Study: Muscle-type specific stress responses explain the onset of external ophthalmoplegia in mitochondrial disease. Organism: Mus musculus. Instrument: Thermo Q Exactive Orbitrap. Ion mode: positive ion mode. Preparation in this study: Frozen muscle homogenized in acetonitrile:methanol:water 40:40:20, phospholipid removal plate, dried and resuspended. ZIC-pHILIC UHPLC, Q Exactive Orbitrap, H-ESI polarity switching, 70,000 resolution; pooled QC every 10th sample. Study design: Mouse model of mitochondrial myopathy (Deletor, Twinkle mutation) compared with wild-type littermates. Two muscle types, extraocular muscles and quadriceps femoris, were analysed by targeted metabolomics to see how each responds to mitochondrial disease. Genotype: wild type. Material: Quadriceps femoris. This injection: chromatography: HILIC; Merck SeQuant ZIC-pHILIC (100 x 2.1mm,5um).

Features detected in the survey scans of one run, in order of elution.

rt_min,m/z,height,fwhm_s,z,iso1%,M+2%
8.75,220.191,2.5e5,16,-,-,-
8.75,664.021,2.3e5,9,-,-,-
8.75,156.042,2.0e5,9,-,-,-
8.77,343.234,1.7e6,8,-,-,-
8.77,457.905,1.7e6,10,1,15,40
8.77,495.861,1.0e6,10,-,-,-
8.77,255.145,9.8e5,9,-,-,-
8.77,172.121,8.9e5,8,2,22,-
8.77,147.044,8.2e5,8,-,-,-
8.77,357.949,7.4e5,12,-,-,-
8.77,397.903,4.6e5,7,-,-,-
8.77,433.861,4.0e5,7,-,-,-
8.77,220.037,3.9e5,6,-,-,-
8.77,614.656,2.3e5,17,-,-,-
8.79,557.862,7.4e5,8,-,-,-
8.79,123.044,6.8e5,8,-,-,-
8.79,119.049,4.6e5,7,-,-,-
8.79,657.818,3.8e5,7,-,-,-
8.79,98.926,3.8e5,6,-,-,-
8.79,277.095,3.7e5,16,-,-,-
8.79,280.828,3.4e5,16,-,-,-
8.79,183.044,2.9e5,6,-,-,-
8.81,438.788,2.3e6,31,-,-,-
8.81,395.905,1.3e6,10,-,-,-
8.81,640.699,1.1e6,29,-,-,-
8.81,540.743,9.5e5,27,-,-,-
8.81,203.223,7.1e5,16,-,-,-
8.81,144.066,5.6e5,7,-,-,-
8.81,113.107,3.5e5,12,-,-,-
8.81,195.123,2.8e5,6,-,-,-
8.81,359.219,2.5e5,8,-,-,-
8.83,166.053,1.7e6,7,-,-,-
8.83,676.656,8.7e5,24,-,-,-
8.83,318.784,8.7e5,29,-,-,-
8.83,131.162,4.1e5,13,-,-,-
8.85,162.059,2.6e6,8,-,-,-
8.85,440.786,8.6e5,31,-,-,-
8.85,380.784,5.7e5,20,-,-,-
8.87,162.098,2.3e6,7,-,-,-
8.87,478.742,1.9e6,26,-,-,-
8.87,238.876,9.1e5,42,-,-,-
8.87,514.700,7.4e5,26,-,-,-
8.87,678.655,4.9e5,17,-,-,-
8.89,538.745,2.4e6,19,-,-,-
8.89,638.701,2.1e6,26,-,-,-
8.89,576.701,1.4e6,24,-,-,-
8.89,416.742,1.2e6,26,-,-,-
8.89,161.894,1.0e6,14,-,-,-
8.89,340.830,1.0e6,24,-,-,-
8.89,480.740,6.8e5,12,-,-,-
8.89,159.918,6.2e5,12,-,-,-
8.89,740.655,5.3e5,8,-,-,-
8.91,138.920,2.7e6,22,-,-,-
8.91,55.054,2.1e6,6,-,-,-
8.91,162.333,1.2e6,9,-,-,-
8.91,738.657,9.4e5,16,-,-,-
8.91,85.028,6.7e5,12,-,-,-
8.93,180.872,2.5e6,44,-,-,-
8.93,102.091,8.9e5,14,-,-,-
8.93,236.838,7.9e5,12,-,-,-
8.93,59.049,5.6e5,12,-,-,-
8.95,162.126,2.6e6,10,-,-,-
8.95,177.879,1.7e6,38,-,-,-
8.95,101.060,8.1e5,9,-,-,-
8.95,160.350,6.8e5,13,-,-,-
8.95,377.791,5.3e5,9,-,-,-
8.95,552.675,5.2e5,17,-,-,-
8.95,103.039,4.8e5,12,-,-,-
8.97,386.090,4.7e5,9,-,-,-
8.97,172.858,4.5e5,21,-,-,-
8.99,306.774,2.5e6,23,-,-,-
8.99,352.762,2.3e6,21,-,-,-
8.99,162.169,2.2e6,8,-,-,-
8.99,160.189,1.5e6,9,-,-,-
8.99,160.081,1.5e6,12,-,-,-
8.99,348.134,1.3e6,15,-,-,-
8.99,514.719,5.4e5,21,-,-,-
9.00,450.720,1.7e6,24,-,-,-
9.00,308.772,1.5e6,23,-,-,-
9.00,452.718,1.1e6,23,-,-,-
9.02,550.677,7.2e5,12,-,-,-
9.02,261.037,5.4e5,9,-,-,-
9.02,178.107,4.8e5,8,-,-,-
9.04,251.020,7.0e5,8,-,-,-
9.04,354.760,4.6e5,15,-,-,-
9.04,240.108,4.3e5,7,-,-,-
9.04,454.716,3.5e5,19,-,-,-
9.04,282.903,2.8e5,7,-,-,-
9.06,213.064,2.1e6,8,-,-,-
9.06,132.102,2.0e6,12,-,-,-
9.06,314.806,5.6e5,23,-,-,-
9.06,586.653,5.0e5,14,-,-,-
9.06,285.014,4.2e5,8,-,-,-
9.06,524.653,3.9e5,16,-,-,-
9.06,232.040,3.7e5,8,-,-,-
9.06,166.086,3.2e5,13,-,-,-
9.06,202.180,3.0e5,17,-,-,-
9.06,312.167,2.9e5,13,-,-,-
9.06,502.624,2.3e5,14,-,-,-
9.06,214.850,2.1e5,14,-,-,-
9.06,215.062,1.8e5,6,-,-,-
9.06,244.947,1.6e5,6,-,-,-
9.06,288.007,1.6e5,12,-,-,-
9.08,170.860,2.3e6,21,-,-,-
9.08,388.720,1.6e6,24,-,-,-
9.08,312.808,1.1e6,23,-,-,-
9.08,144.102,9.3e5,8,-,-,-
9.08,247.058,5.5e5,8,-,-,-
9.08,344.091,4.2e5,9,-,-,-
9.08,588.652,4.0e5,16,-,-,-
9.08,384.702,3.9e5,14,-,-,-
9.08,251.055,3.8e5,20,-,-,-
9.08,464.650,3.3e5,13,-,-,-
9.08,322.970,2.9e5,7,-,-,-
9.08,139.123,2.6e5,15,-,-,-
9.08,112.087,2.3e5,7,-,-,-
9.08,163.133,2.2e5,15,-,-,-
9.08,60.045,2.0e5,14,-,-,-
9.08,217.107,1.8e5,15,-,-,-
9.08,490.674,1.8e5,14,-,-,-
9.08,114.091,1.4e5,13,-,-,-
9.08,147.022,1.3e5,7,-,-,-
9.10,224.128,2.3e6,27,1,15,-
9.10,426.694,1.0e6,16,-,-,-
9.10,382.704,8.1e5,17,-,-,-
9.10,254.803,5.9e5,21,-,-,-
9.10,474.603,4.1e5,12,-,-,-
9.10,219.027,3.9e5,10,-,-,-
9.10,460.673,3.4e5,11,-,-,-
9.10,130.086,3.3e5,21,-,-,-
9.10,464.668,2.7e5,12,-,-,-
9.10,313.151,2.2e5,8,-,-,-
9.10,151.097,1.3e5,12,-,-,-
9.12,324.740,2.2e6,17,-,-,-
9.12,424.697,8.8e5,15,-,-,-
9.12,328.735,8.6e5,17,-,-,-
9.12,341.146,8.4e5,8,-,-,-
9.12,394.654,5.3e5,12,-,-,-
9.12,212.852,4.2e5,19,-,-,-
9.12,500.627,3.5e5,12,-,-,-
9.12,364.712,2.7e5,12,-,-,-
9.12,141.999,2.1e5,13,-,-,-
9.12,248.787,2.0e5,13,-,-,-
9.12,438.644,2.0e5,13,-,-,-
9.12,290.780,1.7e5,13,-,-,-
9.12,458.634,1.5e5,9,-,-,-
9.14,171.113,2.6e6,26,1,11,-
9.14,282.156,1.5e6,12,1,15,-
9.14,380.707,7.4e5,17,-,-,-
9.14,222.112,6.5e5,21,1,17,-
9.14,388.738,4.8e5,17,-,-,-
9.14,360.717,3.6e5,14,-,-,-
9.14,560.630,3.3e5,12,-,-,-
9.14,564.625,2.9e5,12,-,-,-
9.14,538.601,2.8e5,11,-,-,-
9.14,462.652,2.0e5,13,-,-,-
9.14,490.692,1.9e5,13,-,-,-
9.14,550.533,1.6e5,9,-,-,-
9.14,638.557,1.4e5,8,-,-,-
9.14,576.556,1.4e5,7,-,-,-
9.14,464.592,1.3e5,7,-,-,-
9.16,336.691,2.7e6,11,-,-,-
9.16,318.725,2.0e6,13,-,-,-
9.16,338.688,1.8e6,9,-,-,-
9.16,141.582,1.7e6,11,-,-,-
9.16,264.756,1.6e6,11,-,-,-
9.16,190.823,9.0e5,13,-,-,-
9.16,412.621,8.2e5,8,-,-,-
9.16,194.118,6.0e5,27,-,-,-
9.16,286.785,5.9e5,15,-,-,-
9.16,486.553,5.5e5,7,-,-,-
9.16,562.627,4.8e5,14,-,-,-
9.16,408.626,4.6e5,9,-,-,-
9.16,414.618,4.5e5,8,-,-,-
9.16,536.603,3.8e5,11,-,-,-
9.16,266.753,3.4e5,12,-,-,-
9.16,276.048,3.2e5,12,-,-,-
9.16,136.062,2.4e5,12,-,-,-
9.16,434.650,2.3e5,11,-,-,-
9.16,466.590,2.2e5,8,-,-,-
9.16,468.587,2.1e5,9,-,-,-
9.16,512.577,2.1e5,11,-,-,-
9.16,562.482,2.1e5,7,-,-,-
9.16,423.085,1.9e5,11,-,-,-
9.16,241.829,1.9e5,6,-,-,-
9.16,574.559,1.8e5,9,-,-,-
9.16,416.615,1.7e5,7,-,-,-
9.16,624.609,1.7e5,13,-,-,-
9.16,662.582,1.6e5,12,-,-,-
9.16,600.582,1.6e5,11,-,-,-
9.16,277.195,1.6e5,9,-,-,-
9.16,173.092,1.5e5,11,-,-,-
9.16,309.227,1.5e5,11,-,-,-
9.16,239.831,1.5e5,6,-,-,-
9.18,334.693,1.8e6,9,-,-,-
9.18,410.623,9.2e5,9,-,-,-
9.18,402.668,8.6e5,13,-,-,-
9.18,340.686,7.1e5,9,-,-,-
9.18,392.657,7.0e5,12,-,-,-
9.18,484.556,4.8e5,9,-,-,-
9.18,390.660,4.7e5,12,-,-,-
9.18,362.714,4.4e5,15,-,-,-
9.18,436.647,3.7e5,11,-,-,-
9.18,271.080,3.5e5,8,-,-,-
9.18,488.551,3.3e5,7,-,-,-
9.18,322.720,2.8e5,11,-,-,-
9.18,342.683,2.0e5,8,-,-,-
9.18,390.736,1.9e5,11,-,-,-
9.18,74.060,1.7e5,14,-,-,-
9.18,558.488,1.5e5,7,-,-,-
9.18,192.821,1.4e5,8,-,-,-
9.18,461.041,1.4e5,9,-,-,-
9.18,490.548,1.4e5,7,-,-,-
9.20,326.738,2.0e6,17,-,-,-
9.20,316.727,1.5e6,14,-,-,-
9.20,400.670,1.5e6,13,-,-,-
9.20,246.790,1.2e6,16,-,-,-
9.20,320.722,1.1e6,15,-,-,-
9.20,398.673,1.1e6,14,-,-,-
9.20,148.097,5.8e5,12,-,-,-
9.20,288.782,5.5e5,16,-,-,-
9.20,462.670,3.8e5,14,-,-,-
9.20,498.629,3.0e5,12,-,-,-
9.20,476.600,3.0e5,11,-,-,-
9.20,396.652,2.7e5,12,-,-,-
9.20,404.665,2.4e5,12,-,-,-
9.20,534.606,2.4e5,9,-,-,-
9.20,217.911,2.3e5,9,-,-,-
9.20,510.580,2.0e5,9,-,-,-
9.20,636.559,1.8e5,9,-,-,-
9.20,454.639,1.8e5,11,-,-,-
9.22,61.040,1.5e6,62,-,-,-
9.22,116.891,1.2e6,14,-,-,-
9.22,59.061,1.2e6,23,-,-,-
9.22,100.076,5.0e5,20,-,-,-
9.22,488.694,4.7e5,16,-,-,-
9.22,428.692,4.6e5,14,-,-,-
9.22,486.697,4.5e5,15,-,-,-
9.22,386.240,3.4e5,12,-,-,-
9.22,69.045,2.5e5,19,-,-,-
9.22,449.225,2.2e5,8,-,-,-
9.22,156.102,2.1e5,9,-,-,-
9.22,330.733,1.8e5,11,-,-,-
9.24,390.718,1.1e6,23,-,-,-
9.24,392.715,3.6e5,17,-,-,-
9.24,131.082,2.2e5,6,-,-,-
9.24,554.672,1.7e5,12,-,-,-
9.24,259.093,1.4e5,7,-,-,-
9.24,180.878,1.3e5,14,-,-,-
9.26,119.090,3.5e5,12,-,-,-
9.26,94.927,2.5e5,7,-,-,-
9.26,176.887,2.4e5,8,-,-,-
9.28,464.906,2.8e5,7,-,-,-
9.28,466.904,2.8e5,5,-,-,-
9.28,298.813,2.4e5,6,-,-,-
9.28,105.074,1.4e5,11,-,-,-
9.30,338.832,2.6e6,10,-,-,-
9.30,414.744,2.0e6,8,-,-,-
9.30,378.786,2.0e6,8,-,-,-
9.30,390.974,1.7e6,8,-,-,-
9.30,167.049,1.5e6,10,-,-,-
9.30,370.754,1.5e6,9,-,-,-
9.30,538.745,1.4e6,7,-,-,-
9.30,478.742,1.2e6,7,-,-,-
9.30,416.742,1.1e6,7,-,-,-
9.30,392.971,9.6e5,6,-,-,-
9.30,576.700,7.2e5,7,-,-,-
9.30,340.830,6.7e5,8,-,-,-
9.30,490.930,6.6e5,5,-,-,-
9.30,640.699,6.4e5,6,-,-,-
9.30,205.004,6.4e5,8,-,-,-
9.30,372.752,5.8e5,8,-,-,-
9.30,318.784,4.6e5,8,-,-,-
9.30,440.786,4.6e5,6,-,-,-
9.30,676.656,4.0e5,5,-,-,-
9.30,480.741,2.6e5,6,-,-,-
9.32,438.788,1.6e6,7,-,-,-
9.32,638.701,9.8e5,7,-,-,-
9.32,349.118,9.4e5,9,-,-,-
9.32,492.928,4.1e5,5,-,-,-
9.32,590.885,3.6e5,6,-,-,-
9.32,137.046,2.2e5,13,-,-,-
9.33,140.918,4.9e5,10,-,-,-
9.35,176.128,2.6e6,8,-,-,-
9.35,95.060,2.4e6,10,-,-,-
9.35,616.910,1.8e6,13,-,-,-
9.35,241.161,1.5e6,15,-,-,-
9.35,194.085,1.2e6,9,-,-,-
9.35,112.555,1.1e6,7,-,-,-
9.35,214.091,8.9e5,21,-,-,-
9.35,618.907,8.6e5,5,-,-,-
9.35,240.830,7.6e5,16,-,-,-
9.35,135.055,5.3e5,15,-,-,-
9.35,56.050,2.8e5,10,-,-,-
9.37,126.103,1.5e6,15,-,-,-
9.37,241.026,1.5e6,6,-,-,-
9.37,351.158,1.3e6,12,-,-,-
9.37,554.909,1.0e6,8,-,-,-
9.37,179.129,4.3e5,7,-,-,-
9.39,241.106,2.3e6,15,-,-,-
9.39,695.075,2.0e6,14,-,-,-
9.39,456.951,1.2e6,20,-,-,-
9.39,287.125,9.4e5,9,-,-,-
9.39,795.032,7.6e5,15,-,-,-
9.41,241.091,1.3e6,8,-,-,-
9.41,241.529,1.0e6,17,-,-,-
9.41,286.116,7.7e5,16,-,-,-
9.41,150.103,6.1e5,9,-,-,-
9.41,198.143,5.4e5,21,-,-,-
9.41,68.049,4.0e5,14,-,-,-
9.43,109.076,2.0e6,12,-,-,-
9.43,240.733,1.1e6,16,-,-,-
9.43,677.224,1.1e6,8,-,-,-
9.43,646.097,7.5e5,10,-,-,-
9.43,57.688,4.7e5,7,-,-,-
9.43,91.687,4.3e5,16,-,-,-
9.45,759.329,1.9e6,7,-,-,-
9.45,280.082,1.4e6,12,-,-,-
9.45,240.730,1.0e6,12,-,-,-
9.47,60.281,2.3e6,16,-,-,-
9.47,797.285,2.2e6,9,1,54,-
9.47,696.202,1.6e6,8,-,-,-
9.47,576.141,1.4e6,8,-,-,-
9.47,180.113,1.1e6,13,-,-,-
9.47,697.074,8.9e5,8,-,-,-
9.47,596.620,8.4e5,12,-,-,-
9.47,57.689,7.8e5,8,-,-,-
9.47,721.373,7.3e5,7,-,-,-
9.47,61.906,6.9e5,9,-,-,-
9.47,223.119,6.9e5,17,-,-,-
9.47,61.905,4.9e5,7,-,-,-
9.47,66.123,4.7e5,9,-,-,-
9.49,258.110,1.1e6,12,-,-,-
9.49,595.620,8.4e5,9,-,-,-
9.49,696.077,7.1e5,9,-,-,-
9.49,716.180,6.8e5,5,-,-,-
9.51,124.087,2.1e6,17,-,-,-
9.51,320.043,9.5e5,19,-,-,-
9.51,169.117,4.9e5,9,-,-,-
9.53,240.833,5.4e5,9,-,-,-
9.53,310.113,4.3e5,8,-,-,-
9.55,314.148,7.9e5,9,-,-,-
9.57,518.953,1.1e6,6,-,-,-
9.57,241.225,9.4e5,7,-,-,-
9.57,134.081,6.6e5,9,-,-,-
9.57,513.041,5.8e5,7,-,-,-
9.57,618.908,5.7e5,9,-,-,-
9.57,56.050,5.2e5,5,-,-,-
9.59,234.963,1.9e6,8,-,-,-
9.59,474.056,1.7e6,7,-,-,-
9.59,452.218,1.6e6,12,-,-,-
9.59,272.919,9.4e5,7,-,-,-
9.59,589.298,7.6e5,9,2,110,-
9.59,348.069,5.9e5,5,-,-,-
9.59,574.012,5.0e5,7,-,-,-
9.61,285.156,2.3e6,9,1,17,-
9.61,180.872,2.0e6,14,-,-,-
9.61,205.118,1.4e6,7,-,-,-
9.61,138.600,1.3e6,13,-,-,-
9.61,176.868,1.1e6,7,-,-,-
9.61,162.113,9.4e5,15,-,-,-
9.61,221.042,6.8e5,8,-,-,-
9.61,197.975,6.0e5,8,-,-,-
9.61,160.133,5.1e5,13,-,-,-
9.61,239.139,4.7e5,24,-,-,-
9.61,187.108,4.5e5,6,-,-,-
9.61,533.802,4.3e5,9,-,-,-
9.61,94.933,4.0e5,13,-,-,-
9.61,334.919,3.6e5,5,-,-,-
9.61,280.828,3.2e5,9,-,-,-
9.61,195.123,2.7e5,14,-,-,-
9.62,333.889,2.3e6,10,-,-,-
9.62,177.879,1.3e6,16,-,-,-
9.62,332.147,1.1e6,8,-,-,-
9.62,194.085,1.1e6,23,-,-,-
9.62,395.890,1.0e6,9,-,-,-
9.62,191.103,8.5e5,9,-,-,-
9.62,495.847,7.4e5,8,-,-,-
9.62,352.992,7.2e5,7,-,-,-
9.62,295.934,6.4e5,9,-,-,-
9.62,56.050,5.4e5,13,-,-,-
9.62,377.791,3.1e5,10,-,-,-
9.64,401.214,1.8e6,12,1,23,-
9.64,433.846,1.0e6,10,-,-,-
9.64,638.701,9.9e5,13,-,-,-
9.64,538.745,9.7e5,13,-,-,-
9.64,335.887,6.1e5,9,-,-,-
9.64,595.802,3.6e5,7,-,-,-
9.64,471.802,3.6e5,7,-,-,-
9.64,397.888,3.6e5,8,-,-,-
9.64,146.081,3.5e5,12,-,-,-
9.64,139.123,2.4e5,17,-,-,-
9.64,389.856,2.4e5,7,-,-,-
9.64,297.932,2.1e5,8,-,-,-
9.64,90.091,1.9e5,6,-,-,-
9.64,497.845,1.8e5,6,-,-,-
9.64,473.799,1.7e5,6,-,-,-
9.66,234.840,2.6e6,14,-,-,-
9.66,438.788,1.4e6,14,-,-,-
9.66,59.061,9.5e5,10,-,-,-
